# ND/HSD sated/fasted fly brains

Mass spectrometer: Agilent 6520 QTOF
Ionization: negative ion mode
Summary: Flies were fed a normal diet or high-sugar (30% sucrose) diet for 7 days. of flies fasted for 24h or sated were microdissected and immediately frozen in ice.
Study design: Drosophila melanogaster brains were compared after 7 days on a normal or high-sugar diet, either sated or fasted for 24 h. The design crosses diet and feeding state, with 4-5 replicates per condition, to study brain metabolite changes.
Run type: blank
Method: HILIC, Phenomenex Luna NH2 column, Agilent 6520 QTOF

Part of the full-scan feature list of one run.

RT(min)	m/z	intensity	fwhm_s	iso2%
19.80	294.883	1.8e3	11	-
19.82	187.000	4.5e3	20	-
19.82	78.044	1.6e3	22	-
19.87	112.937	3.1e3	43	-
19.87	157.123	1.6e3	93	-
19.99	312.897	4.2e3	257	-
20.02	150.935	1.7e3	27	-
20.05	386.032	5.4e3	10	-
20.05	390.868	2.0e3	69	-
20.05	352.855	1.8e3	7	-
20.07	252.924	3.0e3	73	-
20.07	372.864	2.1e3	474	-
20.09	234.920	5.9e3	491	-
20.10	274.883	1.7e3	12	-
20.10	691.976	1.6e3	92	-
20.15	186.987	1.4e3	22	-
20.25	259.921	1.4e3	18	-
20.29	518.851	1.8e3	13	-
20.29	196.906	1.6e3	12	-
20.32	272.883	7.8e3	14	-
20.32	350.860	2.9e3	12	-
20.32	150.938	1.6e3	20	-
20.32	116.928	1.3e3	16	-
20.34	194.906	6.6e3	15	-
20.34	273.883	1.8e3	14	-
20.34	195.906	1.7e3	10	-
20.42	270.882	2.2e3	63	-
20.49	194.938	2.9e3	11	-
20.67	330.903	1.9e3	70	-
20.77	194.934	3.7e3	16	-
20.85	259.922	1.7e3	46	-
20.89	150.936	1.3e3	8	-
20.90	214.914	2.0e3	65	-
20.99	176.929	1.6e3	10	-
21.02	157.125	1.4e3	14	-
21.07	186.975	1.6e3	22	-
21.10	194.935	3.3e3	6	-
21.10	458.830	1.6e3	54	-
21.12	233.924	3.9e3	59	-
21.12	270.881	2.5e3	25	-
